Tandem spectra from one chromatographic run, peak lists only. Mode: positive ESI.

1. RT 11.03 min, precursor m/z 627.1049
186.123=34  187.126=36  371.243=34  389.248=89  409.265=51  447.291=43  467.308=37  503.311=49  505.336=81  525.342=33  563.377=62  621.413=47  624.035=100  624.382=99.

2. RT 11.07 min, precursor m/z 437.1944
149.000=12  149.025=12  159.014=12  170.999=21  172.002=11  199.031=13  199.082=12  267.061=11  279.113=12  311.158=12  313.158=13  331.181=15  373.183=17  437.192=100.

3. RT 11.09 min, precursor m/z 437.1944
125.061=16  158.992=15  169.012=15  170.996=39  181.151=16  184.993=17  186.996=15  204.040=18  211.093=15  215.054=22  253.065=19  373.199=27  435.200=17  437.194=100.

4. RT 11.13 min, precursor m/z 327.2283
115.966=29  118.966=20  192.874=17  194.867=23  210.885=20  215.889=46  216.890=16  217.888=22  220.865=14  228.893=17  230.863=33  233.900=23  325.211=16  327.227=100.

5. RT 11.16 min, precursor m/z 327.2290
192.875=21  202.868=13  210.885=23  215.889=39  217.886=22  220.872=25  233.900=17  234.899=12  235.893=16  243.885=13  245.878=12  261.895=16  263.889=15  327.228=100.

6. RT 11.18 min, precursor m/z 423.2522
116.970=28  142.999=35  156.978=42  157.011=27  167.010=30  167.038=27  170.994=100  173.010=44  174.989=34  181.052=44  183.045=33  199.024=47  209.080=37  359.210=29.

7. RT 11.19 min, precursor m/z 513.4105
184.881=10  197.098=10  200.996=10  216.052=10  228.233=11  243.017=13  256.264=15  267.105=10  283.264=38  287.145=11  327.219=19  329.045=11  354.188=11  513.412=100.

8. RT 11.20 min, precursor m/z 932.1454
115.075=9  175.129=12  186.126=9  233.165=9  431.088=12  505.101=8  505.338=10  680.460=9  737.505=9  795.545=9  886.618=8  911.619=9  911.663=9  932.142=100.

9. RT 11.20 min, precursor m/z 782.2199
99.082=61  186.123=83  215.141=76  351.233=100  380.247=97  409.270=81  439.284=66  447.294=76  496.334=98  505.327=54  554.377=58  621.417=66  632.940=64  641.903=70.

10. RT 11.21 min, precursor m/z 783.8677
117.090=21  206.142=17  313.197=14  380.238=19  438.291=14  467.304=16  467.812=14  496.323=18  554.363=19  555.381=14  583.414=15  670.433=14  738.492=17  783.870=100.

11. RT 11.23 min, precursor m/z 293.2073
115.965=100  116.971=11  117.959=70  119.954=18  125.075=9  125.968=11  133.971=17  135.938=11  137.069=10  145.973=9  153.075=13  211.946=23  226.860=13  229.960=11.

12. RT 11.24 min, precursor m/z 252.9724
76.943=12  85.032=14  98.959=10  115.965=100  116.971=18  117.960=62  119.956=11  120.155=11  126.968=20  134.063=10  139.986=10  195.125=10  212.894=11  235.964=10.

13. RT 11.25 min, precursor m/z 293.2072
115.964=100  116.970=9  117.961=48  119.961=14  133.975=14  160.988=7  185.967=12  187.959=11  211.946=10  215.182=8  229.960=7  231.953=7  248.167=8  291.272=17.

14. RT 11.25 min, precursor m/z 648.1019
117.092=21  175.133=24  343.224=17  351.722=18  380.243=19  380.749=17  438.290=26  447.284=18  496.325=17  525.355=19  563.370=20  645.490=18  646.478=25  648.104=100.

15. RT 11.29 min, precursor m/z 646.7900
117.087=69  255.161=84  343.215=54  372.249=49  380.246=58  438.290=68  438.797=50  447.289=100  467.810=77  505.332=87  525.357=60  555.363=66  563.379=78  621.418=49.

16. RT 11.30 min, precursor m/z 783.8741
186.125=18  351.226=13  380.238=16  409.264=17  438.293=16  447.292=16  467.308=21  496.333=19  496.829=21  525.354=29  583.397=15  612.405=19  679.476=17  783.870=100.

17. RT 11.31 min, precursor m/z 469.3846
105.071=10  143.000=11  153.023=11  170.991=10  184.892=10  185.007=13  189.004=9  200.992=13  254.215=9  303.146=9  343.219=12  353.815=9  467.542=10  469.387=100.

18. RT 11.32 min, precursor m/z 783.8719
380.252=11  389.255=12  429.276=11  438.294=11  438.796=11  467.315=14  496.335=11  505.332=15  525.354=17  554.365=12  563.377=17  583.387=12  737.498=11  783.871=100.

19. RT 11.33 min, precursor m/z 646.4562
186.125=59  233.170=69  255.157=57  322.198=56  331.210=55  371.235=65  389.252=100  409.260=85  439.302=64  447.292=62  467.307=78  505.333=58  506.332=59  525.357=56.

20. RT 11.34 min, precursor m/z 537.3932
83.089=6  210.052=6  218.067=6  273.940=6  280.884=6  318.796=6  328.180=5  328.241=6  344.212=9  363.794=7  430.958=5  469.362=6  535.325=20  537.394=100.

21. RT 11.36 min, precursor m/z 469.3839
133.086=9  142.996=10  165.176=11  170.997=9  185.010=13  190.003=10  201.025=10  203.023=16  303.146=10  337.162=14  339.183=17  340.183=13  466.517=13  469.383=100.

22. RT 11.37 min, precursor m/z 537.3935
119.086=3  145.026=3  184.886=3  191.912=3  264.274=3  266.171=3  272.883=3  296.986=3  302.188=3  369.212=5  408.780=3  496.919=3  535.325=8  537.395=100.

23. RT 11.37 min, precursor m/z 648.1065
117.090=9  175.131=11  380.251=7  389.247=8  409.266=10  409.767=9  438.284=12  447.287=12  467.303=14  496.834=8  563.376=12  621.419=13  645.487=12  648.105=100.

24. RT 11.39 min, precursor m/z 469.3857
142.956=7  156.090=8  170.996=7  174.994=8  185.050=8  191.084=7  199.002=8  200.087=8  203.022=8  225.049=8  226.088=8  335.159=7  467.528=9  469.386=100.

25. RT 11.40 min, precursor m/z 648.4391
117.091=8  186.124=7  371.244=8  380.244=7  389.253=12  409.266=6  438.779=8  467.305=15  496.333=7  505.335=8  563.375=8  621.422=9  622.422=9  648.439=100.

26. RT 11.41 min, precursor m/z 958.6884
117.092=100  157.104=50  157.125=67  186.122=78  206.140=46  215.163=42  233.176=52  313.198=49  447.293=48  505.328=50  563.374=66  621.415=45  679.464=80  795.536=56.

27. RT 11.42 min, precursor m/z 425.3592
116.983=20  158.995=31  170.995=36  172.988=26  173.013=34  176.989=24  184.983=29  185.010=55  187.001=27  189.005=35  199.023=21  223.098=29  341.194=24  425.359=100.

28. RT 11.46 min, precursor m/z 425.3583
116.985=26  131.001=19  158.973=18  167.039=31  169.010=17  169.111=17  173.007=19  173.048=17  184.984=20  185.011=30  198.994=19  199.028=27  211.033=25  425.358=100.

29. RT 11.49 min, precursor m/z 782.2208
99.085=46  117.092=70  157.102=41  186.122=58  215.149=43  313.200=65  380.248=100  389.244=58  409.266=89  448.293=50  496.333=64  505.328=59  525.347=52  554.374=47.

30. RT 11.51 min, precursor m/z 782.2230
186.126=100  371.242=63  380.245=85  380.752=58  389.247=93  409.268=82  409.769=64  447.291=66  467.306=87  467.806=76  496.334=77  505.344=98  554.365=68  641.442=64.

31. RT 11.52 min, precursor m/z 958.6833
108.084=52  157.103=100  157.133=96  175.135=76  177.119=53  186.126=57  233.172=80  302.205=76  447.294=91  563.381=53  679.464=83  737.504=91  795.555=64  853.573=74.

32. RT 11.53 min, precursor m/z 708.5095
439.202=17  440.210=7  495.265=71  496.269=23  551.327=96  552.329=29  553.337=6  607.389=100  608.389=31  609.401=9  663.452=73  664.457=42  665.465=14  708.518=7.

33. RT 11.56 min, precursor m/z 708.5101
439.202=16  440.203=5  495.265=84  496.267=31  497.266=5  551.327=79  552.331=39  553.333=10  607.390=100  608.396=35  609.394=9  663.451=67  664.453=39  665.459=7.

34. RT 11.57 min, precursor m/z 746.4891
84.047=12  86.095=13  235.159=11  437.186=14  439.202=12  495.265=52  551.326=39  552.333=27  554.337=12  607.391=100  608.395=29  663.448=57  664.452=36  709.394=15.

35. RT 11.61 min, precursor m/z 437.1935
126.974=13  128.096=13  173.007=16  174.988=19  185.009=22  191.147=13  225.139=13  257.105=14  311.151=12  313.159=15  322.087=13  331.181=21  435.326=13  437.196=100.

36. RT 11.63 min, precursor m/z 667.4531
117.092=13  313.203=9  343.221=9  365.130=12  373.226=13  390.263=10  438.282=11  525.350=11  552.341=10  563.370=13  619.402=11  621.417=9  661.440=15  667.451=100.

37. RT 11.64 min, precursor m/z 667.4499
175.129=14  313.199=12  331.218=23  351.227=23  380.234=12  389.252=23  447.288=21  467.317=16  468.316=17  505.335=13  525.342=12  603.406=14  621.408=15  667.451=100.

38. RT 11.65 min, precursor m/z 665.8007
117.092=51  175.134=54  313.197=65  380.243=62  409.263=100  409.760=48  438.286=43  447.295=59  467.300=46  496.333=55  496.851=53  525.346=50  551.339=56  621.418=49.

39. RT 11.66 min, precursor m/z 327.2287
192.874=12  210.881=12  215.887=13  217.884=14  220.867=38  222.866=14  230.867=13  233.900=16  238.877=19  243.887=21  245.880=11  284.291=10  325.216=24  327.229=100.

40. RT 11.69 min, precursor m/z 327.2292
115.964=17  192.872=26  210.884=10  215.892=24  217.887=14  220.867=13  222.865=10  230.869=12  233.900=19  235.904=9  238.881=11  245.884=11  325.211=11  327.228=100.

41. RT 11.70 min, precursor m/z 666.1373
117.092=94  244.168=59  313.191=58  343.223=66  371.743=68  380.244=100  389.252=84  409.769=54  438.289=94  447.295=89  496.336=59  505.334=85  563.372=73  621.417=96.

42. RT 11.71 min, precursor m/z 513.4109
88.072=10  89.076=10  90.978=9  183.951=10  195.114=10  216.020=10  256.262=17  257.265=15  259.251=10  283.258=22  285.282=9  328.281=9  511.402=9  513.409=100.

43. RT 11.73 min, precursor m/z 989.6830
157.101=23  157.120=13  175.131=9  197.115=9  233.176=8  244.164=9  331.209=10  389.257=11  447.298=14  621.420=9  622.402=12  679.460=13  796.527=10  989.682=100.

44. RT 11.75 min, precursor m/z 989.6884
117.092=8  186.122=7  233.176=9  302.207=7  343.228=5  389.250=8  447.295=6  505.334=6  563.383=7  621.411=12  679.460=8  737.503=7  738.532=5  989.685=100.

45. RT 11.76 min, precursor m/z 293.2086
95.086=12  97.953=10  100.956=9  115.964=100  116.969=17  117.960=63  119.954=32  133.975=16  211.946=20  212.952=9  213.942=10  231.953=11  247.971=12  291.269=9.

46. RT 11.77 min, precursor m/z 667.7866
175.133=5  313.201=6  389.255=7  409.265=6  409.767=7  437.282=7  438.284=7  438.781=7  447.293=10  496.329=6  505.336=8  525.347=8  621.419=6  667.789=100.

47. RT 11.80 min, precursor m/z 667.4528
117.089=4  175.133=4  331.209=7  351.227=5  380.241=5  389.250=10  409.266=6  438.290=5  447.289=6  525.345=5  554.371=5  563.374=6  621.418=10  667.452=100.

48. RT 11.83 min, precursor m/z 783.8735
331.204=11  371.240=7  380.242=9  380.746=8  389.243=11  409.770=10  438.286=10  467.305=14  467.812=7  497.318=7  505.339=12  563.372=7  738.494=7  783.868=100.

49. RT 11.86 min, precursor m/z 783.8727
351.224=11  438.291=9  467.313=18  467.812=10  496.331=14  496.828=12  505.322=17  525.846=9  554.371=17  554.867=25  612.416=9  737.495=11  749.845=11  783.868=100.

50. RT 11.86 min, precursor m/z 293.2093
109.101=13  115.964=100  117.961=100  126.970=21  128.964=12  133.974=13  146.984=14  188.016=12  211.950=19  213.951=11  226.860=11  229.955=21  247.964=27  264.067=11.

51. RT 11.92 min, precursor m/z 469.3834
120.084=8  153.022=12  185.005=10  198.998=10  201.023=12  224.111=8  256.900=7  301.209=11  325.149=9  337.158=9  357.165=8  450.824=9  467.541=8  469.385=100.

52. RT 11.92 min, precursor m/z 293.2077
76.935=9  115.964=100  117.960=55  133.976=20  137.099=10  139.113=9  157.100=9  159.119=9  211.943=18  229.954=20  234.894=10  240.896=9  247.968=12  291.266=19.

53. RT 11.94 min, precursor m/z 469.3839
131.002=11  158.962=10  178.986=9  185.015=15  197.059=11  241.119=9  256.257=9  335.147=9  339.181=10  341.147=9  341.180=16  357.182=9  361.207=10  469.384=100.

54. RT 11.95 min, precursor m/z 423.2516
143.006=64  146.982=59  155.041=56  174.991=100  177.012=51  184.985=79  185.012=83  189.005=59  195.067=50  199.022=52  201.022=53  341.194=68  377.239=46  421.251=49.

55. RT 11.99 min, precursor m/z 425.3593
116.952=7  145.976=8  152.994=11  155.036=9  167.008=12  174.995=12  181.052=15  185.005=14  186.015=14  189.010=14  209.045=8  213.041=13  405.206=7  425.359=100.

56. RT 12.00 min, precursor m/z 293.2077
100.956=7  109.105=9  115.964=100  116.962=7  117.960=35  119.956=12  133.975=15  135.929=8  158.984=8  210.188=8  211.948=18  247.973=11  252.971=8  291.127=7.

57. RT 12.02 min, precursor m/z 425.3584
132.992=21  142.997=20  154.028=17  157.017=21  167.035=19  172.994=21  173.009=20  174.991=23  181.051=17  184.985=17  185.012=24  189.026=19  199.000=17  425.358=100.

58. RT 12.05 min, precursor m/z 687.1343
175.133=21  190.909=13  233.177=14  389.273=21  438.313=17  447.295=16  466.304=25  467.844=11  525.346=14  545.369=13  563.370=12  661.827=12  685.436=65  687.130=100.

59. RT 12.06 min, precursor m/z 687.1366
117.106=10  351.229=11  380.240=15  438.284=24  467.307=18  496.834=15  505.333=12  516.341=10  563.374=11  583.402=11  583.897=11  681.493=11  685.432=34  687.135=100.

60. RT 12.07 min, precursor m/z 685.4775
117.091=100  186.123=70  322.205=68  331.208=80  389.248=69  409.270=79  438.283=63  467.309=74  496.344=59  505.330=52  564.380=78  621.409=78  679.460=72  683.366=52.

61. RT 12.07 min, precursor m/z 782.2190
175.132=89  186.122=75  233.177=55  342.220=71  351.719=55  373.227=57  380.253=77  409.264=100  409.308=45  447.283=56  467.824=50  473.152=51  525.352=71  554.363=46.

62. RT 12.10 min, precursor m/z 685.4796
331.206=59  351.734=57  389.247=63  409.270=50  438.288=49  438.787=55  447.292=100  467.800=51  495.315=44  496.829=53  505.337=51  525.348=50  563.376=55  603.409=46.

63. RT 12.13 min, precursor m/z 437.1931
120.047=11  133.107=15  146.062=12  149.134=11  174.996=10  187.010=13  189.083=10  198.034=11  267.024=10  281.104=15  327.221=18  435.202=13  435.314=12  437.192=100.

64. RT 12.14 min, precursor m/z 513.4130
95.090=10  150.067=9  171.013=7  217.093=7  256.266=19  257.262=11  283.260=9  318.790=10  327.237=7  343.217=9  358.075=8  434.266=7  465.262=8  513.411=100.

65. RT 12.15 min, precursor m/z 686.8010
117.087=7  186.125=6  313.197=6  409.271=8  409.770=10  438.283=8  447.284=9  467.300=8  467.813=8  496.834=9  505.331=7  525.346=8  563.369=9  686.801=100.

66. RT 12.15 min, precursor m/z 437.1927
107.090=10  171.020=9  187.027=9  195.050=9  203.051=11  240.064=8  255.046=10  257.085=8  285.057=9  285.108=9  293.202=9  313.279=10  355.179=9  437.192=100.

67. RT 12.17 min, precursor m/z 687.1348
186.125=8  215.146=6  380.243=8  438.287=10  447.295=9  467.306=8  467.813=6  496.326=9  496.835=6  505.336=8  525.855=6  679.461=8  685.434=13  687.132=100.

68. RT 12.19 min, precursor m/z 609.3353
228.134=10  291.137=9  323.186=10  327.233=15  335.126=9  341.201=10  345.197=11  356.080=12  387.083=9  473.444=10  564.303=10  606.694=9  607.447=9  609.334=100.

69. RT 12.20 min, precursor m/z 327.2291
98.966=21  115.966=24  192.872=19  215.889=28  220.871=20  228.892=19  230.865=13  233.897=26  234.901=12  235.892=13  238.881=25  251.910=20  325.216=17  327.230=100.

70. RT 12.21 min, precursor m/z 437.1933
132.995=14  148.998=12  181.085=13  201.039=12  214.009=13  217.087=12  267.109=20  269.107=11  270.940=12  287.189=11  303.123=28  305.082=12  370.209=12  437.192=100.

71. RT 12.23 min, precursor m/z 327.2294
118.967=12  192.872=12  202.871=12  212.878=14  215.888=20  228.901=20  230.868=22  233.900=17  240.877=16  243.883=18  261.891=15  263.889=11  325.213=12  327.228=100.

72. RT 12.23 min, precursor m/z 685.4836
175.132=48  233.177=70  389.248=100  409.268=75  438.286=71  447.290=73  467.304=100  496.324=54  496.838=52  505.329=74  563.374=48  621.414=69  679.469=90  680.461=58.

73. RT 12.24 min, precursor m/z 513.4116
193.120=7  211.030=7  256.262=19  273.138=7  283.328=7  286.172=7  300.838=9  301.218=7  343.223=11  355.252=7  425.131=8  511.312=8  511.400=7  513.412=100.

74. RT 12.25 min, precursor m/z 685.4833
175.134=44  186.121=43  342.217=44  371.245=56  380.248=46  389.247=54  409.269=100  438.287=71  447.293=90  467.308=54  505.334=56  563.374=58  621.416=51  679.454=67.

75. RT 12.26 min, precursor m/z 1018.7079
97.066=11  157.124=10  177.121=10  215.162=15  302.205=11  447.287=19  506.331=11  563.373=11  679.461=10  737.495=15  803.369=12  853.564=10  855.649=11  1018.703=100.

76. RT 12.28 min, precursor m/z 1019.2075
117.090=11  157.121=8  175.134=9  302.205=9  313.195=10  447.295=11  505.342=9  563.377=8  621.421=9  795.541=10  852.576=10  911.633=10  1016.723=10  1019.200=100.

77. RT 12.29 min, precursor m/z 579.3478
146.914=15  184.892=13  187.118=13  277.225=13  281.094=14  284.946=14  299.163=24  327.217=24  343.228=13  353.261=13  371.226=13  373.230=17  389.100=13  579.343=100.

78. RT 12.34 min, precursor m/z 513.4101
86.104=10  88.079=15  90.978=12  107.970=11  146.919=10  187.025=10  226.896=11  241.150=13  256.259=14  283.264=17  329.171=10  341.201=9  343.227=15  513.411=100.

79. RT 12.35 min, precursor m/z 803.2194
117.091=37  157.119=43  409.263=76  438.289=55  467.311=32  467.822=40  496.321=33  525.350=37  554.372=41  554.874=41  583.406=35  612.416=32  800.493=27  803.217=100.

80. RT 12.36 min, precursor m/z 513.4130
158.058=7  211.044=6  235.030=7  256.264=21  283.256=7  300.990=7  332.279=7  343.218=11  345.211=7  399.802=7  406.218=7  435.028=8  470.296=8  513.411=100.

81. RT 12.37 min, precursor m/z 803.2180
115.078=12  313.196=12  409.270=12  447.284=18  467.304=17  496.329=12  505.335=15  525.360=21  525.858=18  554.374=22  670.437=11  795.536=17  800.484=13  803.218=100.

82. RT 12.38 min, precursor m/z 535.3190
132.111=13  140.045=14  213.096=14  229.014=14  233.074=15  233.151=15  235.155=15  299.196=14  351.226=15  365.228=23  385.255=14  401.142=17  408.786=16  535.323=100.

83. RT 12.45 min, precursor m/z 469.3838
84.025=8  95.084=8  154.031=8  185.025=9  185.051=8  189.014=15  196.000=8  196.123=9  200.034=8  301.238=9  339.169=9  357.184=12  375.261=8  469.384=100.

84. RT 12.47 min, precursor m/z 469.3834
140.066=8  160.018=8  168.063=8  184.887=8  185.014=8  189.008=13  229.162=9  283.104=8  339.182=10  343.157=8  345.201=8  466.536=18  467.668=9  469.386=100.

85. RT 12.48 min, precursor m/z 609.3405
145.014=17  159.037=23  283.127=18  299.110=16  313.208=17  327.229=18  328.231=33  361.173=29  373.220=22  407.337=16  563.241=18  566.416=17  607.355=18  609.338=100.

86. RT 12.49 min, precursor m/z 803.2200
157.102=19  371.243=15  380.242=18  409.263=16  447.292=19  505.335=23  525.344=20  525.865=17  583.392=18  679.467=16  688.143=16  796.546=19  799.490=19  803.220=100.

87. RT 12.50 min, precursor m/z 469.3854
90.964=9  168.063=8  197.065=8  207.124=9  285.111=9  333.059=8  337.169=8  341.187=8  347.083=8  355.240=13  421.280=8  454.308=9  467.391=10  469.388=100.

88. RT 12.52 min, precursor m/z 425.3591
153.020=23  167.039=16  173.012=32  174.992=28  177.008=20  185.008=32  201.021=18  213.045=20  237.055=16  337.171=16  339.173=17  423.217=20  423.272=23  425.359=100.

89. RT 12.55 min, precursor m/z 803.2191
99.081=16  115.077=13  117.089=11  215.138=15  351.229=12  380.248=11  409.261=12  429.293=10  525.848=17  583.396=15  677.252=10  680.468=13  750.482=10  803.218=100.

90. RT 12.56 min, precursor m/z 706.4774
101.100=11  117.093=10  233.172=13  380.230=11  380.746=10  438.292=15  447.299=12  496.349=10  525.352=10  563.378=11  612.910=14  679.463=16  704.480=11  706.483=100.

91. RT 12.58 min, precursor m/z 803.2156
175.130=15  380.244=15  380.741=13  447.292=12  447.326=14  496.325=15  505.337=12  525.351=26  525.850=15  545.356=15  554.375=14  555.872=14  679.457=14  803.217=100.

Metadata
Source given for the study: environmental samples
Acquired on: maXis
Preparation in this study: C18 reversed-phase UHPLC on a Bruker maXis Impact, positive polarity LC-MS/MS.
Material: bacterial isolate
Setting: cave
Dataset: Cave Bacteria Metabolic Profiling
